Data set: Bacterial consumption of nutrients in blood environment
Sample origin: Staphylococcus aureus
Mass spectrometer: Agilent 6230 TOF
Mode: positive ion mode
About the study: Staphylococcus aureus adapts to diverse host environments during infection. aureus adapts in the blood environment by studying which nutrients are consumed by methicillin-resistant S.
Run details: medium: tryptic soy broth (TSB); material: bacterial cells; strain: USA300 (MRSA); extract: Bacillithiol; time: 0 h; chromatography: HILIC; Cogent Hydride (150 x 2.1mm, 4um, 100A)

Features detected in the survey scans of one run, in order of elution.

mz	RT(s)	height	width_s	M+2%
408.341	215	1.2e4	21	-
882.353	215	9.6e3	23	-
924.015	215	8.1e3	247	-
670.204	217	9.1e3	204	-
452.380	217	7.9e3	18	-
350.152	217	7.5e3	9	-
399.195	218	1.0e4	26	-
270.112	218	9.8e3	52	-
747.503	218	8.7e3	103	-
360.326	218	7.5e3	25	-
419.306	218	7.1e3	19	-
424.366	219	1.2e4	33	-
165.114	219	8.5e3	9	-
432.288	220	1.1e4	35	-
584.472	220	8.2e3	64	-
264.196	220	8.2e3	37	-
451.311	220	7.8e3	26	-
170.122	220	7.1e3	55	-
825.567	221	9.2e3	11	-
724.515	221	8.2e3	122	-
226.103	221	7.5e3	7	-
746.514	222	2.1e4	119	-
570.460	222	1.9e4	324	-
925.397	222	9.9e3	453	-
533.422	223	1.4e4	18	-
468.403	223	1.2e4	9	-
144.117	223	9.6e3	30	-
501.377	224	1.2e4	149	-
497.276	224	7.8e3	19	-
481.277	224	7.3e3	12	-
793.319	225	1.9e4	406	-
138.040	225	1.0e4	8	-
125.088	225	8.8e3	36	-
169.088	225	7.9e3	33	-
466.327	225	7.9e3	28	-
957.348	225	7.3e3	217	-
767.486	226	1.4e4	132	-
408.337	226	1.2e4	19	-
512.419	226	1.2e4	217	-
293.177	226	1.0e4	75	-
165.121	226	9.2e3	10	-
197.145	226	7.6e3	7	-
341.266	227	1.2e4	9	-
616.136	227	8.6e3	183	-
644.535	227	7.3e3	14	-
235.148	228	1.1e4	29	-
260.158	228	9.3e3	11	-
485.267	229	2.0e4	335	-
381.208	229	9.1e3	56	-
318.225	229	7.9e3	10	-
263.185	229	7.6e3	16	-
174.139	230	1.1e4	12	-
250.183	231	7.7e3	9	-
1089.423	231	7.1e3	203	-
369.267	232	1.2e4	16	-
385.166	233	1.5e4	257	-
267.088	233	1.3e4	5	-
459.328	233	9.0e3	16	-
400.312	234	1.8e4	136	-
245.104	234	1.7e4	7	-
540.433	234	1.0e4	8	-
286.272	234	8.7e3	58	-
260.169	234	8.0e3	18	-
392.290	234	7.6e3	27	-
368.428	234	7.4e3	113	-
415.306	234	7.4e3	27	-
145.063	235	1.3e4	19	-
425.212	235	1.0e4	24	-
761.507	235	7.3e3	47	-
754.557	236	1.7e4	138	-
727.512	236	7.8e3	23	-
615.490	236	7.2e3	144	-
349.160	237	1.9e4	12	-
296.144	237	1.2e4	49	-
209.164	237	7.2e3	21	-
413.310	238	1.7e4	51	-
430.323	238	8.8e3	142	-
230.179	238	7.3e3	24	-
614.141	239	1.2e4	215	-
825.568	239	1.1e4	10	-
161.132	239	9.1e3	73	-
881.361	240	1.6e4	74	-
468.423	240	1.2e4	6	-
439.160	240	8.7e3	7	-
508.230	240	7.4e3	6	-
143.082	241	3.2e4	19	-
881.277	241	1.4e4	74	-
144.114	241	1.0e4	44	-
155.116	242	7.1e3	15	-
566.540	243	1.9e4	137	-
527.165	243	1.7e4	13	-
422.232	243	1.5e4	32	-
522.210	243	8.9e3	7	-
707.491	243	7.5e3	78	-
575.422	244	1.5e4	175	-
458.382	245	1.3e4	61	-
250.181	247	8.8e3	81	-
481.277	247	8.8e3	20	-
263.182	247	7.2e3	10	-
644.543	248	8.5e3	15	-
1001.371	248	8.1e3	295	-
270.110	248	8.0e3	6	-
638.656	248	7.5e3	68	-
349.165	249	1.8e4	14	-
560.503	249	1.3e4	32	-
771.152	249	1.0e4	301	-
559.371	249	1.0e4	125	-
165.143	249	7.2e3	14	-
610.627	250	1.9e4	101	-
125.089	250	9.1e3	19	-
451.308	250	8.2e3	16	-
590.447	250	7.4e3	106	-
460.306	250	7.4e3	7	-
542.235	250	7.2e3	24	-
212.152	251	9.7e3	101	-
582.455	251	7.9e3	32	-
457.352	252	1.7e4	381	-
165.114	252	9.8e3	24	-
423.238	252	7.4e3	14	-
155.117	252	7.3e3	24	-
408.366	253	9.6e3	22	-
403.221	254	7.2e3	24	-
431.107	255	1.6e4	6	-
568.461	255	1.2e4	43	-
235.146	255	1.1e4	16	-
425.209	255	1.0e4	27	-
611.630	255	8.4e3	90	-
620.410	256	1.6e4	9	-
293.172	256	1.1e4	64	-
157.132	256	8.2e3	7	-
452.396	256	7.3e3	15	-
252.115	257	2.7e4	18	-
393.250	257	2.1e4	13	-
582.468	258	8.2e3	9	-
526.434	259	2.4e4	324	-
490.226	259	1.0e4	37	-
227.180	259	1.0e4	56	-
636.423	259	7.3e3	74	-
369.246	260	1.4e4	7	-
459.357	260	1.0e4	15	-
484.407	260	8.1e3	134	-
371.269	260	8.0e3	6	-
235.148	261	1.1e4	6	-
166.102	261	1.1e4	81	-
539.374	261	1.0e4	18	-
142.111	261	8.8e3	31	-
408.330	262	9.6e3	8	-
260.171	262	8.3e3	24	-
422.237	263	1.9e4	26	-
554.432	263	1.3e4	22	-
488.365	263	1.1e4	79	-
369.291	263	9.6e3	7	-
399.195	263	9.3e3	12	-
154.124	263	8.3e3	17	-
169.105	263	7.6e3	8	-
110.065	264	8.2e3	104	-
342.327	265	1.2e4	10	-
522.210	265	7.7e3	8	-
349.172	266	2.0e4	31	-
527.164	266	1.7e4	12	-
227.176	266	8.1e3	8	-
381.204	266	7.6e3	15	-
540.432	267	2.4e4	44	-
334.241	267	1.4e4	28	-
457.435	267	1.3e4	98	-
174.144	267	9.8e3	6	-
763.525	267	9.1e3	137	-
657.325	267	8.2e3	30	-
760.522	268	1.8e4	157	-
525.289	268	8.2e3	9	-
210.117	268	7.1e3	8	-
400.312	269	1.7e4	76	-
174.149	269	1.1e4	61	-
185.156	269	9.9e3	8	-
329.292	269	8.3e3	26	-
159.112	269	7.7e3	108	-
460.313	269	7.4e3	21	-
222.125	269	7.0e3	17	-
541.432	270	9.6e3	41	-
90.058	270	9.4e3	49	-
169.102	270	9.3e3	15	-
407.327	270	8.3e3	21	-
579.362	270	7.3e3	61	-
157.132	271	9.0e3	50	-
466.332	271	8.9e3	49	-
381.209	271	7.8e3	12	-
165.117	272	1.2e4	17	-
377.204	272	7.5e3	21	-
166.100	273	1.4e4	53	-
423.240	273	7.3e3	20	-
281.168	273	7.1e3	25	-
636.419	273	7.0e3	16	-
393.250	274	2.2e4	8	-
286.274	274	1.2e4	79	-
430.320	274	8.7e3	52	-
182.050	274	7.8e3	12	-
434.314	274	7.8e3	32	-
273.172	275	1.5e4	215	-
136.115	275	1.4e4	178	-
339.209	275	1.3e4	140	-
251.110	275	1.2e4	16	-
470.375	275	9.6e3	222	-
230.179	275	8.4e3	20	-
182.124	275	7.8e3	13	-
323.183	275	7.7e3	15	-
425.217	275	7.6e3	9	-
315.067	275	7.3e3	21	-
445.354	275	7.1e3	6	-
152.075	276	2.4e4	29	-
319.241	276	1.2e4	192	-
125.077	276	1.1e4	16	-
264.197	276	8.9e3	89	-
308.142	276	8.0e3	9	-
318.226	276	7.8e3	35	-
305.169	277	2.4e4	189	-
174.088	277	1.1e4	42	-
142.102	277	1.1e4	110	-
459.359	277	7.8e3	4	-
296.143	278	2.0e4	52	-
165.115	278	1.1e4	13	-
490.234	278	1.1e4	5	-
169.098	278	1.1e4	10	-
221.123	278	8.3e3	29	-
131.962	279	1.1e4	90	-
365.182	279	1.0e4	98	-
81.987	279	1.0e4	121	-
297.284	279	1.0e4	8	-
425.212	279	7.4e3	16	-
99.003	279	7.3e3	71	-
125.085	280	1.2e4	39	-
270.319	280	1.1e4	53	-
189.206	280	9.0e3	159	-
78.024	280	7.2e3	24	-
330.064	281	2.2e4	9	-
138.088	281	1.1e4	51	-
280.187	281	9.4e3	51	-
554.418	281	9.4e3	6	-
216.189	281	8.5e3	10	-
220.087	282	2.9e4	15	-
229.144	282	1.2e4	169	-
240.168	282	7.3e3	17	-
644.544	282	7.3e3	5	-
579.359	283	7.0e3	16	-
241.225	284	1.5e4	108	-
339.203	285	1.3e4	7	-
260.169	285	9.2e3	5	-
882.352	285	8.3e3	28	-
222.128	285	7.2e3	11	-
130.084	286	1.9e4	13	-
151.100	286	1.0e4	9	-
165.111	287	1.0e4	65	-
239.669	287	9.5e3	21	-
381.208	287	7.9e3	18	-
210.178	287	7.7e3	7	-
340.185	288	1.3e4	7	-
424.358	288	1.2e4	18	-
230.176	288	8.9e3	83	-
284.134	288	8.0e3	9	-
240.229	288	8.0e3	61	-
554.401	288	7.3e3	10	-
323.159	289	1.6e4	12	-
298.350	289	1.0e4	50	-
393.216	289	8.1e3	59	-
184.114	290	1.5e4	21	-
197.155	290	1.1e4	45	-
235.143	290	1.1e4	27	-
356.295	290	9.5e3	11	-
251.117	290	8.3e3	12	-
127.077	290	8.2e3	82	-
740.417	290	7.3e3	12	-
99.091	291	2.6e4	104	-
197.117	291	2.1e4	34	-
151.096	291	9.3e3	8	-
136.066	292	1.5e4	65	-
584.465	292	1.2e4	63	-
155.067	292	1.1e4	10	-
738.545	292	8.7e3	122	-
222.125	292	7.9e3	25	-
312.232	292	7.6e3	34	-
125.073	293	9.4e3	20	-
472.333	293	8.5e3	7	-
260.170	293	8.5e3	100	-
210.178	293	7.4e3	28	-
146.981	294	2.9e4	96	-
135.115	294	1.0e4	11	-
369.247	295	1.5e4	8	-
110.060	295	1.3e4	95	-
205.088	295	1.0e4	12	-
300.208	295	9.4e3	72	-
245.130	295	8.0e3	13	-
464.367	295	7.3e3	15	-
284.309	295	7.1e3	8	-
90.090	296	2.4e4	117	-
186.110	296	1.2e4	10	-
560.510	296	1.2e4	27	-
149.124	296	9.8e3	14	-
182.050	296	9.2e3	12	-
450.303	296	9.0e3	107	-
318.236	297	8.8e3	7	-
329.291	297	8.7e3	15	-
434.319	297	7.7e3	8	-
527.431	297	7.4e3	15	-
130.083	298	1.6e4	20	-
121.974	298	9.7e3	103	-
155.067	299	1.3e4	79	-
490.231	299	1.1e4	16	-
184.164	299	7.4e3	23	-
422.235	300	2.2e4	57	-
533.406	300	2.0e4	139	-
220.172	301	1.5e4	29	-
107.047	301	9.9e3	82	-
424.364	302	1.2e4	13	-
245.136	302	7.1e3	17	-
546.391	303	7.1e3	12	-
80.947	304	1.9e4	86	-
881.278	304	1.3e4	4	-
210.120	304	9.0e3	34	-
423.237	304	8.4e3	70	-
881.364	305	1.5e4	4	-
163.002	305	1.1e4	111	-
149.122	305	7.7e3	6	-
185.161	306	1.6e4	91	-
190.046	306	1.0e4	9	-
180.018	306	9.9e3	107	-
441.253	306	9.8e3	54	-
440.239	307	3.0e4	168	-
472.321	307	8.8e3	14	-
475.104	307	7.8e3	118	-
781.499	308	1.7e4	107	-
326.156	308	9.7e3	9	-
309.142	309	1.4e4	19	-
228.197	309	1.1e4	11	-
421.244	310	8.4e3	9	-
125.069	311	1.1e4	55	-
434.321	311	8.1e3	11	-
782.508	311	7.9e3	91	-
82.944	311	7.7e3	43	-
164.091	312	3.2e4	94	-
270.116	312	1.1e4	25	-
441.245	312	1.0e4	16	-
135.115	312	8.7e3	25	-
222.123	312	7.5e3	7	-
540.213	313	1.6e4	114	-
881.363	313	1.3e4	12	-
293.169	313	1.1e4	47	-
402.382	313	1.1e4	8	-
542.219	313	1.1e4	96	-
263.177	313	7.5e3	6	-
413.317	315	1.6e4	22	-
130.085	315	1.3e4	19	-
295.208	315	1.2e4	142	-
484.428	315	1.0e4	7	-
442.418	315	9.2e3	11	-
318.234	315	9.2e3	10	-
484.153	315	8.8e3	96	-
419.161	315	8.0e3	6	-
451.308	315	7.8e3	33	-
208.089	316	2.1e4	14	-
281.204	316	1.4e4	7	-
162.146	316	1.3e4	6	-
458.378	316	1.3e4	23	-
319.236	316	8.6e3	23	-
470.373	316	7.2e3	13	-
190.027	317	2.5e4	8	-
225.150	317	2.2e4	13	-
881.277	317	1.3e4	12	-
211.111	317	1.1e4	13	-
279.161	317	9.6e3	52	-
325.096	317	8.7e3	5	-
296.151	317	8.5e3	9	-
385.300	318	2.0e4	101	-
232.085	318	1.9e4	13	-
881.336	318	1.4e4	12	-
211.110	318	1.1e4	12	-
318.237	318	9.5e3	18	-
430.327	318	7.5e3	32	-
215.129	319	2.1e4	135	-
402.385	319	1.4e4	15	-
430.166	319	8.0e3	68	-
197.121	320	2.4e4	69	-
169.093	320	1.3e4	69	-
141.091	320	1.2e4	76	-
469.436	320	1.1e4	5	-
322.200	321	1.1e4	13	-
356.291	321	1.1e4	124	-
312.231	321	7.2e3	11	-
250.180	322	1.4e4	94	-
424.366	322	1.1e4	8	-
512.440	322	9.7e3	23	-
221.119	322	8.5e3	21	-
341.265	323	1.5e4	81	-
138.048	324	3.3e4	105	-
108.042	324	1.8e4	94	-
689.215	324	1.7e4	14	-
149.019	324	9.2e3	60	-
158.966	324	8.3e3	76	-
882.369	324	8.2e3	13	-
452.383	324	7.2e3	15	-
369.268	325	1.5e4	11	-
368.429	325	1.3e4	58	-
